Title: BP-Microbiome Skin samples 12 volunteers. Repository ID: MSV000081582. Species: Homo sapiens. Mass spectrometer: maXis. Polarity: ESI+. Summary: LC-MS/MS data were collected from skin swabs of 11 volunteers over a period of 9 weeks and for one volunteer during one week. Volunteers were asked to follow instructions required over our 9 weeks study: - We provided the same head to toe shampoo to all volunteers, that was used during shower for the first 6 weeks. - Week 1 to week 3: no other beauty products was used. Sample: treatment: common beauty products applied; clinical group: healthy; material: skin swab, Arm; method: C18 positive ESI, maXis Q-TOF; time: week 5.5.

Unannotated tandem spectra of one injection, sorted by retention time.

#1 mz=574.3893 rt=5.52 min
557.342 999
95.090 745
387.234 622
167.109 605
260.996 605
449.292 605
558.333 587
135.128 579
275.147 570
369.290 570
159.114 535
397.222 526
544.043 517
559.424 517

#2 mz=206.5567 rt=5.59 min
105.033 999
160.988 328
195.053 310
179.001 283
197.010 184
149.057 165
197.039 165
147.984 156
161.996 141
204.050 138
182.980 132
199.007 114
145.123 96
105.087 63

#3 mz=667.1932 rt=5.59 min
353.079 999
337.105 293
592.966 223
202.135 213
317.244 197
325.246 197
211.145 194
119.084 191
385.287 191
315.151 188
79.056 185
351.166 185
451.047 185
237.146 181

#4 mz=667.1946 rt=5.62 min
353.081 999
352.126 966
351.121 958
337.103 669
237.143 627
223.137 611
250.053 611
129.035 570
110.101 561
249.104 503
149.060 479
322.206 462
311.118 446
124.082 429

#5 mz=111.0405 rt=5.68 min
79.019 999
99.017 786
88.021 733
97.005 652
87.973 453
96.103 386

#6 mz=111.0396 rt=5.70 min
88.021 999
91.029 850
97.029 701
99.863 253
100.991 224

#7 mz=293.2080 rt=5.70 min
293.212 999
137.097 500
144.045 478
191.075 463
232.938 463
191.178 455
291.271 426
167.068 419
160.056 375
151.098 345
249.186 294
235.164 287
202.073 118

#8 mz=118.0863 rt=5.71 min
118.088 999
118.147 177

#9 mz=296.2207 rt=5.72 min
167.073 999
236.119 274
158.964 242
123.078 226
279.228 218
125.060 214
107.058 206
167.095 198
212.995 198
139.080 194
137.127 186
168.076 186
214.163 186
223.135 182

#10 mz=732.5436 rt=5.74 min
732.548 999
117.098 493
729.424 362
605.257 329
715.513 325
157.102 275
231.163 271
579.279 271
240.033 263
724.195 263
213.119 255
278.902 247
495.311 243
223.169 238

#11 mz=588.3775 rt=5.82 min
588.376 999
199.171 651
397.288 598
169.123 571
549.062 571
125.094 562
179.107 553
279.151 553
573.318 544
371.241 535
195.139 526
256.144 526
497.362 526
555.326 508

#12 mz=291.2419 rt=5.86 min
291.243 999
123.119 448
140.116 406
135.116 394
231.215 369
141.102 363
233.220 351
142.107 345
121.098 327
123.063 327
232.213 327
107.083 315
176.148 315
79.056 291

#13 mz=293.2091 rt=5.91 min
293.206 999
110.072 961
135.116 799
221.111 799
93.073 787
214.102 737
257.207 637
99.007 599
127.114 537
275.213 537
277.186 537
209.128 524
226.945 524
183.176 500

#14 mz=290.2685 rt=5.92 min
255.230 999
256.235 643
165.172 508
167.146 500
89.003 432
237.234 423
274.067 415
123.116 390
232.935 390
121.100 381
139.108 381
238.222 364
183.187 288
257.208 229

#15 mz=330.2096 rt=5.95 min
149.061 999
248.258 544
113.062 419
184.128 401
268.260 371
314.189 299
322.089 293
313.175 287
135.119 275
231.236 275
232.237 263
328.352 263
139.120 257
199.145 257

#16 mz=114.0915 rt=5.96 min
114.092 999
114.430 273
113.644 170
114.068 141

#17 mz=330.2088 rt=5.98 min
215.130 999
299.254 864
149.057 851
195.137 851
328.136 810
313.178 797
293.188 742
277.251 675
253.241 661
125.091 648
149.130 594
91.053 580
232.244 554
311.250 500

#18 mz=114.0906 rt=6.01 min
114.091 999
113.069 377

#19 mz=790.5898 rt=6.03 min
790.588 999
319.191 479
115.075 370
344.880 370
725.491 359
176.140 349
460.174 338
575.911 333
413.187 307
309.222 286
601.171 286
391.186 281
387.248 276
485.355 276

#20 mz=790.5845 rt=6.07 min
421.275 999
790.586 932
117.090 904
700.817 810
482.311 797
549.300 797
443.279 783
479.264 770
439.011 756
355.021 742
360.888 742
121.060 729
503.299 716
175.133 688

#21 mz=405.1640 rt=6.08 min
387.150 999
318.198 959
204.886 697
128.075 656
287.072 646
230.143 616
329.179 616
248.903 595
273.238 575
259.159 555
268.269 535
369.405 535
351.136 525
107.965 505

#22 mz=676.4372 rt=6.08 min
330.207 999
123.120 637
163.035 588
673.372 572
254.143 548
205.119 532
167.083 516
288.188 475
338.263 467
358.155 467
277.209 459
319.208 459
95.084 451
139.120 451

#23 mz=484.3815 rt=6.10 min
467.356 999
484.383 796
327.202 713
133.087 609
468.363 432
145.130 328
367.287 323
475.746 323
177.118 312
229.212 312
369.164 312
100.084 307
103.979 307
359.078 302

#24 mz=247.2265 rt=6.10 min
107.071 999
193.118 677
124.091 396
129.055 355
230.191 281

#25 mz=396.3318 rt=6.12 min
379.305 999
239.150 666
133.086 461
396.334 420
229.216 298
141.165 288
191.087 225
91.051 212
296.293 201
263.191 194
283.165 184
309.754 180
145.065 177
377.277 177

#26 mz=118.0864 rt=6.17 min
118.087 999
118.125 141
116.964 120
118.181 53

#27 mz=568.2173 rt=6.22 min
149.060 999
193.084 675
341.100 270
150.063 199
487.364 140
566.234 136
385.138 134
312.324 127
125.098 123
547.364 115
106.041 113
194.087 113
105.030 105
363.264 105

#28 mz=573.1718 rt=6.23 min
573.175 999
227.126 215
522.346 174
221.143 158
168.043 151
271.915 149
538.330 145
89.063 139
561.354 135
95.048 123
486.196 121
570.239 121
440.296 119
390.176 115

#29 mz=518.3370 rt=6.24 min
421.351 999
438.374 467
422.352 371
133.086 341
439.380 325
89.064 306
243.049 306
229.025 253
279.222 253
124.989 241
482.277 241
411.657 226
99.120 218
223.122 214

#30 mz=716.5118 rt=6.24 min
101.060 999
371.162 711
716.515 298
276.200 267
398.188 253
102.062 246
371.207 232
155.068 229
337.207 225
579.356 222
143.106 219
255.235 205
444.200 201
457.241 201

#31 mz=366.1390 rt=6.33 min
366.139 999
171.014 201
344.186 176
349.295 156
364.117 151
101.103 149
345.213 149
363.142 142
175.860 138
364.272 136
211.105 133
244.101 127
97.101 120
121.093 120

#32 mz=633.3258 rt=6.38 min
633.325 999
373.309 115
553.378 111
146.092 107
152.117 105
513.379 103
514.365 92
89.057 90
168.102 88
386.979 87
506.077 87
371.663 85
387.284 85
327.182 84

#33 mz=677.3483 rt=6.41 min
677.350 999
557.408 192
598.456 188
146.094 183
89.061 170
103.067 159
296.190 141
111.069 139
177.109 134
675.403 134
484.291 132
383.736 130
100.121 127
155.100 127

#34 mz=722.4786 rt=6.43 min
722.477 999
714.476 231
134.090 163
87.044 150
121.062 139
713.968 125
650.891 121
291.229 119
221.143 116
719.330 116
478.490 105
718.523 105
89.064 101
311.783 98

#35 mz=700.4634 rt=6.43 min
700.462 999
691.950 478
133.084 427
177.117 368
291.229 317
178.119 280
265.165 267
166.095 261
247.205 258
155.105 251
146.092 248
331.739 248
312.693 232
232.134 223

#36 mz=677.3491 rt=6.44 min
677.352 999
669.935 448
675.510 425
291.225 328
133.087 277
146.094 270
674.498 230
675.465 224
670.956 188
332.250 184
350.190 182
209.838 179
199.128 177
557.401 173

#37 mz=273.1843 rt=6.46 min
273.181 999
255.170 483
256.172 216
105.985 198
226.137 180
212.189 101
186.164 28
202.113 28

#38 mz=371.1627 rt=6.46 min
371.160 999
310.313 413
283.264 400
369.247 392
308.297 388
151.113 370
177.160 293
264.260 280
263.243 271
221.217 263
94.062 258
204.147 228
331.196 228
268.276 220

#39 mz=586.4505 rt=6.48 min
586.448 999
89.059 339
177.118 283
140.083 250
315.192 244
518.817 241
117.088 225
408.224 221
81.077 211
287.254 211
570.426 208
119.084 202
225.122 202
581.906 202

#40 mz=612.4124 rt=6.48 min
227.200 999
531.384 428
604.405 393
133.087 347
165.092 236
532.390 232
352.744 201
177.114 191
603.903 187
291.229 162
173.095 156
472.262 150
332.243 148
222.134 144

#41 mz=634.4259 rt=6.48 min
625.911 999
89.058 729
556.436 729
634.433 729
334.213 539
365.283 532
221.137 518
556.467 510
303.939 496
352.747 474
405.269 474
166.085 438
628.380 423
172.103 415

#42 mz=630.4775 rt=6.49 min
513.375 999
227.197 906
309.184 784
288.982 616
216.026 607
177.112 598
258.108 570
531.399 570
277.189 551
121.102 541
301.200 541
333.233 532
133.084 523
470.346 523

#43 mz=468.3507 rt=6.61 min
451.360 999
465.353 646
468.350 588
85.103 516
115.113 483
379.220 477
173.155 431
291.016 418
429.197 405
279.248 385
145.104 372
87.015 366
185.135 366
452.201 359

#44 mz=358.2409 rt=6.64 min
163.072 999
341.218 935
231.091 719
341.257 719
348.251 687
201.161 677
305.233 666
91.023 644
141.002 644
287.116 623
153.001 591
220.142 548
176.148 537
227.125 537

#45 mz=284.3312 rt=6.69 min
284.330 999
247.241 67
265.246 60
83.092 57
155.177 49
111.117 44
149.123 44
207.209 44
274.913 43
129.087 42
98.107 36
257.941 36
266.248 36
177.186 35

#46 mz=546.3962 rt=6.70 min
133.091 999
102.072 789
529.364 780
80.054 648
179.112 622
405.256 622
530.267 596
127.152 587
107.046 579
252.160 552
295.688 552
373.869 543
385.178 543
546.392 543

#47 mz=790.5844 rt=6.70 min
790.582 999
221.140 360
124.077 324
421.275 319
491.268 319
93.069 310
177.112 310
199.139 301
520.062 301
88.051 297
387.186 292
400.329 292
146.092 287
717.594 278

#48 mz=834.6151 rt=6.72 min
134.091 999
529.269 821
832.588 714
475.299 687
201.108 598
385.357 598
101.059 589
133.084 580
166.090 580
658.400 580
807.989 535
501.254 526
831.528 517
271.155 508

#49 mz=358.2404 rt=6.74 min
341.206 999
281.240 900
187.025 714
323.256 702
341.231 626
171.014 604
231.066 604
333.254 604
105.032 571
163.073 571
281.185 571
342.275 560
213.128 549
91.053 527

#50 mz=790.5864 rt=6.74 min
790.585 999
385.179 476
737.411 353
133.086 348
250.163 338
128.154 318
195.128 318
282.944 307
437.172 307
249.183 297
161.119 292
459.271 292
351.292 287
118.084 282

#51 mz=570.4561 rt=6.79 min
570.454 999
553.422 249
133.084 214
554.430 166
371.230 155
178.119 145
488.368 129
527.387 107
555.432 105
257.055 102
556.349 102
186.949 101
509.132 99
141.170 97

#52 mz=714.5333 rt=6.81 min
157.120 999
99.080 753
385.174 707
311.295 653
714.540 622
274.215 607
429.830 530
367.314 515
175.160 492
712.480 476
495.175 430
544.169 407
465.294 400
521.120 392

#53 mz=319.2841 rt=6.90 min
89.059 999
319.288 703
152.099 648
151.096 593
137.136 572
257.245 448
309.666 413
124.122 393
303.246 393
201.150 358
133.090 317
99.062 282
107.069 282
87.108 262

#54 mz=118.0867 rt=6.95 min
118.087 999
76.902 203

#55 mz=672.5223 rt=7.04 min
672.523 999
232.196 384
249.205 384
594.377 348
655.485 274
191.109 260
97.070 252
125.058 245
148.980 242
621.451 231
173.154 224
226.951 224
279.212 224
170.838 206

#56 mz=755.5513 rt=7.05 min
117.093 999
173.153 774
754.046 774
233.178 765
452.062 749
296.150 685
133.089 644
215.171 628
752.570 612
115.116 588
389.282 564
218.141 540
286.181 524
712.565 524

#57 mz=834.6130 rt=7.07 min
834.613 999
427.299 239
127.156 174
374.993 155
184.211 151
100.052 147
89.061 132
183.212 132
120.058 130
216.181 130
457.160 128
223.152 124
410.685 124
174.161 121

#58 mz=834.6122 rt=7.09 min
834.619 999
427.302 804
133.084 381
817.588 240
177.141 237
177.113 234
291.152 204
365.233 204
315.275 192
175.144 186
428.303 180
313.178 177
179.120 174
183.215 174

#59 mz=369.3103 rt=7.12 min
369.309 999
131.082 412
114.055 380
257.112 367
367.379 354
207.203 348
325.329 322
291.346 316
367.661 303
116.058 284
136.967 284
351.240 277
135.001 271
268.262 271

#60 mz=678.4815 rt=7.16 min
678.484 999
311.299 466
628.343 288
250.066 272
227.185 260
676.443 260
93.071 257
356.300 249
371.762 241
103.067 237
674.498 237
239.159 225
473.360 225
99.048 218

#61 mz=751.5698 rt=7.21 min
173.152 999
751.569 967
269.730 496
749.474 471
241.200 420
531.009 420
285.169 407
284.270 375
745.069 369
447.306 356
117.092 344
389.976 344
743.507 337
214.157 331

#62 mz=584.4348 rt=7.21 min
502.379 999
501.377 911
133.086 558
95.084 353
99.046 353
504.398 353
232.155 348
243.147 348
584.443 338
237.165 328
228.908 323
208.123 294
410.298 294
221.169 284

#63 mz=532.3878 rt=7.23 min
532.391 999
529.360 242
530.353 149
387.252 140
481.443 118
217.141 116
245.139 113
198.100 111
121.097 109
530.384 109
179.104 105
502.136 105
398.764 103
274.189 101

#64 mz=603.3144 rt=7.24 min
603.313 999
140.069 549
175.154 540
177.115 532
523.428 516
222.146 500
415.271 483
131.066 467
295.175 459
601.649 450
483.357 410
221.134 401
235.094 401
484.305 385

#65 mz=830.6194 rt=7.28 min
830.616 999
99.081 299
157.122 209
251.196 184
117.098 179
214.163 179
175.134 177
215.177 171
166.093 166
227.200 147
115.075 143
115.110 137
308.241 137
184.979 135

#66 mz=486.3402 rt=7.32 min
149.061 999
486.343 236
236.153 219
373.201 219
158.964 191
221.137 182
341.117 166
150.067 160
217.921 154
344.197 154
193.096 146
226.951 140
467.327 140
143.068 138

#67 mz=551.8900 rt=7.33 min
288.921 999
233.175 898
215.143 782
89.059 550
549.380 536
377.214 507
117.089 492
149.143 485
244.164 478
551.887 470
447.289 456
175.131 449
524.398 449
195.120 442

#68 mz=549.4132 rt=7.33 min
175.134 999
117.091 961
251.177 548
215.148 467
118.097 380
99.080 369
85.037 364
270.718 364
540.900 364
132.006 342
142.119 337
146.090 337
353.708 331
204.144 326

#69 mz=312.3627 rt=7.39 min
312.362 999
98.104 71
199.086 71
262.866 70
142.869 69
167.011 61
201.057 61
100.897 60
161.094 60
135.050 55
276.756 50
290.993 50
255.102 49
220.910 47

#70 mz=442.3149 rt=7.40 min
149.058 999
105.038 440
188.129 410
223.149 404
89.061 369
203.177 369
439.841 369
173.129 363
409.349 327
150.067 321
405.297 321
423.069 321
121.067 297
374.231 297

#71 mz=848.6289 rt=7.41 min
848.623 999
177.112 330
178.119 221
135.110 176
329.308 176
523.109 170
236.205 167
355.242 161
808.192 158
416.256 154
125.129 152
146.097 145
117.093 140
159.117 136

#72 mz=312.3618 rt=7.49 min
312.362 999
161.097 188
294.169 83
269.179 82
135.048 60
256.861 60
136.119 57
97.977 56
283.082 56
293.280 55
163.106 54
291.071 51
254.188 49
146.063 47

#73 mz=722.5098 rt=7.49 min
722.514 999
89.059 511
221.140 500
593.461 447
177.108 382
266.170 382
331.171 382
444.008 370
243.154 364
133.088 359
372.261 347
440.801 341
146.092 335
312.293 323

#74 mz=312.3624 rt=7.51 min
312.362 999
161.095 247
177.056 94
135.045 64
162.097 61
251.221 60
169.156 58
147.101 55
268.299 54
228.950 53
190.061 50
205.000 47
240.875 47
155.180 42

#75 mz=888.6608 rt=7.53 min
888.663 999
157.123 475
117.091 364
158.128 348
529.276 322
115.078 264
290.868 234
215.069 228
99.082 208
359.169 208
175.990 195
216.175 195
843.357 189
119.063 182

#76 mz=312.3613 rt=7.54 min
312.362 999
161.096 162
135.049 148
287.217 132
203.132 106
152.119 102
264.247 102
164.149 99
294.172 99
162.097 97
237.113 96
241.205 94
295.189 94
310.083 85

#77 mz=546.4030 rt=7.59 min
544.382 999
546.402 997
149.059 666
105.034 294
449.392 229
149.104 207
161.001 200
450.389 180
226.966 175
161.021 173
175.115 163
135.038 160
423.359 158
133.086 153

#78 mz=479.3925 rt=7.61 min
479.399 999
89.061 596
415.230 552
337.112 543
477.320 517
185.081 491
184.951 482
437.364 464
96.085 447
283.180 447
143.109 438
219.134 438
177.109 430
307.170 403

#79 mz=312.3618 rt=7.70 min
312.363 999
161.096 287
135.045 272
121.110 199
238.109 173
197.147 161
253.247 158
288.343 152
269.240 144
255.098 126
201.878 123
294.288 105
184.894 103
198.862 100

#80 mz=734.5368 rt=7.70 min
117.090 999
233.170 819
149.061 742
115.110 595
234.180 486
175.132 464
730.527 426
731.461 371
115.923 349
173.152 339
291.977 333
118.091 317
269.055 317
425.316 317

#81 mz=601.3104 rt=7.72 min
601.310 999
259.030 428
133.088 346
599.442 293
599.494 289
315.103 270
228.205 263
485.228 263
564.457 255
117.097 237
305.261 225
186.129 222
90.974 210
211.148 210

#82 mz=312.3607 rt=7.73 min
312.362 999
301.207 159
230.076 154
276.015 135
183.104 130
222.152 119
116.966 116
283.871 113
293.263 113
184.889 103
295.186 100
161.089 97
165.149 95
177.057 95

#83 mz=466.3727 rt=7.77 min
449.382 999
421.351 852
117.098 696
175.136 679
251.132 524
97.099 516
99.080 516
360.024 516
363.317 516
267.131 500
320.791 467
183.214 450
191.178 450
319.291 434

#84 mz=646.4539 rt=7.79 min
149.062 999
643.529 342
468.115 252
176.983 238
96.087 234
150.063 234
264.179 234
646.445 230
105.034 227
189.114 227
644.524 223
177.115 212
89.059 208
306.899 208

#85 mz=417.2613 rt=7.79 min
175.134 999
417.264 867
152.038 759
171.137 746
399.311 734
264.823 722
400.310 722
388.263 626
117.090 554
202.899 505
129.092 493
389.027 445
225.874 397
383.304 397

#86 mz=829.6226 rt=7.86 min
173.154 999
115.112 512
231.195 442
117.091 153
174.157 152
829.624 131
175.135 120
233.172 101
232.200 87
347.277 85
307.242 82
289.238 81
173.185 81
291.220 75

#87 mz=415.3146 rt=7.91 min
115.077 999
175.133 763
108.085 608
118.086 563
173.154 563
309.208 563
119.034 527
237.223 527
413.417 518
137.104 509
159.082 463
117.092 454
138.065 454
413.285 381

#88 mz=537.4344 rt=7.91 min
537.442 999
327.200 583
371.092 500
406.254 474
322.281 455
177.115 435
211.050 429
131.069 410
526.881 410
328.197 397
210.917 384
366.195 378
127.149 371
199.097 371

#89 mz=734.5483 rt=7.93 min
115.113 999
173.156 924
175.130 587
233.205 469
116.116 456
157.121 447
184.897 442
444.838 412
117.090 408
234.184 311
239.138 298
200.063 289
273.189 289
267.157 280

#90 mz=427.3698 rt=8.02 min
189.165 999
427.368 844
367.337 813
384.370 782
135.115 732
141.100 720
153.103 559
110.097 527
125.098 484
149.058 459
425.329 453
98.096 447
149.136 447
137.134 416

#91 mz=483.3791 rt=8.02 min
483.384 999
481.359 535
327.218 168
480.341 162
138.056 151
209.002 151
89.059 140
449.327 134
120.988 131
466.375 131
480.733 131
161.122 128
121.100 120
125.096 117
